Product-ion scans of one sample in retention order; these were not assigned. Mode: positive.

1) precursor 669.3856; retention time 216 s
strong (>30%): 667.381 667.294 667.237 666.377 666.283 452.285 425.198 397.198 338.190 312.103 245.165 120.040 86.049
medium (5-30%): 538.283 508.274 424.296 409.234 398.200 388.167 344.149 342.117 339.198 310.196 295.132 229.132 227.152 199.153 197.103 177.024 176.039 166.089 166.057 137.024 136.038 87.053 72.028

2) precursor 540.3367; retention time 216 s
strong (>30%): 245.164 86.049
medium (5-30%): 409.237 381.239 296.144 268.145 227.151 226.094 207.087 199.153 183.047 155.049 87.052
weak (<5%): 538.256 382.244 298.159 297.144 269.151 246.166 195.059 151.088 140.107 132.063 80.985

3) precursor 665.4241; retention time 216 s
strong (>30%): 451.286 423.289 338.194 86.049
medium (5-30%): 663.390 551.361 550.359 452.289 424.293 339.198 310.197 227.151 225.101 215.114 213.134 199.152 185.136 116.030 87.053
weak (<5%): 663.274 662.338 523.365 522.362 453.291 425.294 425.198 397.201 340.201 312.105 311.200 229.133 228.148 216.118 197.101 183.119 120.040

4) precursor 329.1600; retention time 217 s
strong (>30%): 329.160 137.023
medium (5-30%): 327.157 312.107 311.148 310.126 310.093 293.136 284.113 283.095 282.095 270.092 267.117 265.105 253.102 247.091 242.093 237.104 235.087 234.080 218.093 216.081 214.061 213.061 212.086 204.074 190.055 176.041 171.049 161.027 148.038 145.067 135.052 123.005 105.027 80.984

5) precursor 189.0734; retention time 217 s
strong (>30%): 189.073 147.055 146.047 145.041 131.022 107.017
medium (5-30%): 187.058 174.060 173.054 171.060 169.046 161.074 160.066 159.056 159.032 156.034 148.076 148.040 147.030 144.045 143.025 134.021 133.015 132.034 130.027 125.031 122.020 121.036 120.041 120.005 118.023 117.020 115.013 108.026 95.003 91.006

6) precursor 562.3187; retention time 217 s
strong (>30%): 562.321 449.231
medium (5-30%): 560.244 559.266 451.249 450.233 403.223 336.139 267.115 246.101 227.114 227.090 226.095 197.100 195.059 194.088 120.040 110.029 86.049 80.985 70.013
weak (<5%): 559.349 559.318 559.204 452.256 448.243 402.193 338.154 272.108 233.107 219.124 190.068 176.075 176.039 152.038 136.037

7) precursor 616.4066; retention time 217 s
strong (>30%): 616.407 386.234 273.141 271.125 245.144 215.129 98.052
medium (5-30%): 614.313 614.265 614.207 613.291 540.003 486.314 485.307 387.236 376.211 358.236 327.115 277.139 274.145 272.125 258.102 249.140 246.148 229.130 227.130 216.131 214.082 196.106 194.090 150.056 136.039 120.041 110.029 86.049 80.985

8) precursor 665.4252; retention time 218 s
strong (>30%): 451.285 423.288 338.194 86.049
medium (5-30%): 663.387 663.283 569.335 551.365 550.359 522.361 452.289 424.292 339.197 313.175 311.200 310.199 229.131 227.153 225.100 215.114 213.135 199.153 194.090 185.136 166.091 116.030 87.052
weak (<5%): 662.325 453.291 425.195 326.230 312.105 197.103 183.120 120.041 70.013

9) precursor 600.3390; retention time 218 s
strong (>30%): 372.181 120.041
medium (5-30%): 598.237 373.185 344.186 233.141 229.132 225.101 197.102 121.044 116.030 86.048
weak (<5%): 598.347 597.307 597.251 485.272 457.273 345.188 289.136 261.141 259.120 257.105 230.116 226.099 211.119 195.059 183.120 163.008 136.040 87.053 84.032

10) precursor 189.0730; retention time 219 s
strong (>30%): 189.074 147.056 146.048 145.041
medium (5-30%): 187.057 174.058 172.041 169.044 161.074 161.049 160.042 159.059 156.034 155.027 148.058 148.039 147.030 144.046 134.058 134.019 133.038 133.014 132.031 131.024 130.026 121.039 120.006 118.025 117.017 109.035 108.024 108.004 107.018 105.004 95.005
weak (<5%): 157.055

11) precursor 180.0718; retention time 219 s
strong (>30%): 162.059 147.033
medium (5-30%): 180.072 163.062 160.043 152.061 148.036 146.025 138.043 137.038 134.021 133.015 124.037 119.033 118.026 111.011 109.010
weak (<5%): 151.054 150.057 149.046 136.061 135.051 134.059 132.043 132.006 130.023 123.027 122.020 121.042 120.005 117.015 108.035 108.001 106.022 105.026 95.014

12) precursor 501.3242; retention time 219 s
strong (>30%): 499.246 257.128 244.076 216.077 195.059 186.084 158.085 120.041 86.049
medium (5-30%): 499.216 498.253 498.199 484.181 483.178 342.163 270.092 261.105 257.098 246.095 245.164 242.097 231.084 230.092 217.076 214.091 214.057 204.077 193.070 189.026 188.041 185.101 180.072 178.057 157.102 132.064 110.027

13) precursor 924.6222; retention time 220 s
strong (>30%): 924.621 793.524 680.438 609.397 591.389 510.326 492.313 409.272 310.197
medium (5-30%): 922.515 922.446 921.532 795.527 794.531 694.454 681.438 662.426 610.401 592.391 581.366 511.329 493.318 484.306 466.300 411.251 410.277 394.241 393.241 385.234 381.276 371.220 311.200 282.198 272.141 211.118 197.101

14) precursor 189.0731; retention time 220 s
strong (>30%): 189.074 147.056 146.048 145.041 131.022
medium (5-30%): 175.069 174.044 171.062 170.054 162.059 161.075 160.040 159.059 156.036 148.039 147.033 146.027 144.044 133.036 133.014 132.030 130.026 121.037 120.041 118.025 117.014 108.024 107.024 95.004 91.008 80.001
weak (<5%): 187.059 172.043 164.039 125.032 105.025

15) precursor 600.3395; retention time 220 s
strong (>30%): 120.041 86.049
medium (5-30%): 598.290 597.348 597.293 436.204 419.194 418.190 373.184 372.182 355.180 344.183 338.188 326.133 313.138 281.137 263.116 259.125 258.095 256.080 244.073 243.106 233.139 231.124 230.115 229.130 225.099 211.118 197.101 186.084 183.120 147.009 136.039 121.044 116.030 84.032

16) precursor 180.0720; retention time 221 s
strong (>30%): 180.074 162.058 147.033 146.026 134.021 133.014
medium (5-30%): 178.093 178.056 164.040 150.057 149.047 148.041 138.044 137.036 136.038 135.031 129.030 125.032 124.036 123.027 122.023 121.036 120.038 120.006 119.033 119.009 118.023 111.015 109.010 108.002 105.021 104.005 98.931 95.998 93.010 91.007

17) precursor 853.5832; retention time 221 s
strong (>30%): 853.584 850.473 722.484 610.402 609.398 538.358 520.347 439.283 338.232 239.154 237.136
medium (5-30%): 851.556 851.454 851.387 723.490 562.322 539.362 521.349 441.294 440.287 421.275 413.172 385.177 339.237 338.195 238.141 211.155 211.117 201.095 183.119 181.141 136.039 120.041 110.028 98.052 86.048

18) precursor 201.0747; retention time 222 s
strong (>30%): 201.074 118.024 91.008
medium (5-30%): 199.065 186.057 183.062 182.058 176.038 175.065 174.060 173.078 172.044 170.029 168.041 160.043 159.058 159.032 158.061 158.029 156.045 146.024 145.041 144.045 134.960 130.028 129.032 128.023 122.020 119.023 117.017 116.944 115.013 107.031 106.028 103.011 98.930

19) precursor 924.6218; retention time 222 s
strong (>30%): 924.620 793.526 680.437 609.399 591.383 510.325 492.315 310.196
medium (5-30%): 922.511 922.389 922.017 921.526 921.434 794.531 694.450 681.442 610.404 592.387 581.363 562.316 511.326 493.318 439.321 411.253 409.275 393.241 385.237 381.275 377.169 371.216 326.229 311.195 272.141 211.119 197.102 86.049

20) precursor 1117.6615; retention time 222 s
strong (>30%): 1117.663
medium (5-30%): 873.552 760.465 689.427 671.417
weak (<5%): 1115.529 1115.441 1114.539 1114.423 1113.579 987.647 986.635 984.624 874.550 761.466 690.432 672.421 591.367 590.355 588.342 572.344 563.321 549.243 490.311 489.301 393.233 390.232 383.223 285.169 247.096 245.097 229.080 163.007 136.037 120.041 86.048

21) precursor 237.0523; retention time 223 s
strong (>30%): 235.121 235.074 206.079 189.073 155.000 150.044 148.077
medium (5-30%): 209.141 207.080 207.038 205.072 194.125 194.092 190.094 190.061 176.075 176.037 174.064 162.060 149.080 149.036 148.042 147.057 138.055 136.074 136.036 135.062 135.044 134.023 126.999 124.036 123.042 112.983 108.040 98.931 80.985

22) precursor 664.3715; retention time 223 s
strong (>30%): 664.370 229.131
medium (5-30%): 662.386 662.336 662.279 662.227 661.401 661.331 661.273 569.336 550.361 452.286 451.287 438.233 423.287 338.193 194.088 166.091 95.999 86.050
weak (<5%): 570.331 423.206 408.218 348.170 345.161 331.154 325.137 324.179 322.155 313.178 310.201 211.119 195.062 163.006 120.042 70.014

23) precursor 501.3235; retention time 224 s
strong (>30%): 257.130 186.083 158.084 86.049
medium (5-30%): 499.247 499.198 498.189 401.157 258.130 245.163 244.073 195.058 187.085 185.099 159.087 157.100 149.072
weak (<5%): 498.263 258.092 246.167 246.138 229.131 214.100 211.116 193.068 188.044 183.119 171.081 165.034 137.024 136.039 120.040 98.050 96.002 95.005 87.052

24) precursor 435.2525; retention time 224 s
strong (>30%): 207.086 151.088
medium (5-30%): 335.180 292.186 222.085 208.090 179.088 116.030
weak (<5%): 435.256 336.183 229.130 152.094 86.049

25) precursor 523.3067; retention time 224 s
strong (>30%): 523.307 410.217 297.124
medium (5-30%): 521.271 521.227 520.235 411.221 364.205 238.121 237.136 235.121 195.058 194.086 170.159 86.049
weak (<5%): 520.305 506.211 412.219 409.235 365.214 279.111 272.078 267.152 251.112 249.143 229.104 214.081 196.065 194.051 193.070 156.142 154.089 138.091 136.038 120.040 95.999

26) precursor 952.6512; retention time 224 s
strong (>30%): 952.653 821.555 709.474 708.468 637.430 619.418 538.356 437.305 100.068
medium (5-30%): 950.537 950.496 950.397 949.571 949.497 949.441 823.560 822.556 710.469 638.432 620.421 581.365 539.360 523.304 520.348 492.312 438.308 411.251 409.306 338.228 310.195 245.094 225.137 211.117 126.015 120.042 86.049

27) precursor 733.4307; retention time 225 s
strong (>30%): 733.432
medium (5-30%): 731.417 731.345 731.281 730.367 620.343 434.255 263.119 261.138 235.121 233.142 229.131 148.041 120.041
weak (<5%): 730.315 730.263 622.321 621.351 601.316 502.253 457.240 448.241 435.257 389.157 260.119 245.103 236.123 234.148 230.115 228.151 214.083 211.117 207.084 190.059 183.119 86.049

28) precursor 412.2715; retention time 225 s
strong (>30%): 182.088 154.089
medium (5-30%): 410.156 195.061 183.092 155.092 140.108 70.013
weak (<5%): 394.157 365.128 326.132 300.135 296.112 295.184 268.116 255.089 245.067 211.118 208.068 190.057 183.119 174.059 154.052 152.072 138.054 137.023 136.040 120.040 110.018 96.001 95.003 86.050

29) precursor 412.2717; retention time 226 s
strong (>30%): 182.088 154.089
medium (5-30%): 410.174 195.058 183.091 155.093 70.013
weak (<5%): 412.278 410.223 366.161 352.141 351.121 295.187 280.111 254.096 242.062 240.077 231.088 225.138 211.116 207.091 201.069 188.041 183.120 176.041 154.050 152.037 140.105 138.054 138.018 137.028 120.040 95.999 80.984 71.017

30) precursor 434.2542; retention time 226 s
strong (>30%): 434.255 335.181 207.087
medium (5-30%): 432.177 336.185 292.183 289.170 229.132 223.089 222.086 208.090 204.072 195.059 193.069 179.089 165.071 151.089
weak (<5%): 432.304 431.193 392.145 337.186 293.187 290.173 267.094 235.159 217.065 216.075 190.057 176.075 166.071 164.036 138.020 120.040 116.029 96.000 86.047

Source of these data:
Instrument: impact HD
Sample: extract: 50% methanol in water; material: ground coffee culture extract; run type: medium control; time: day 0
Title: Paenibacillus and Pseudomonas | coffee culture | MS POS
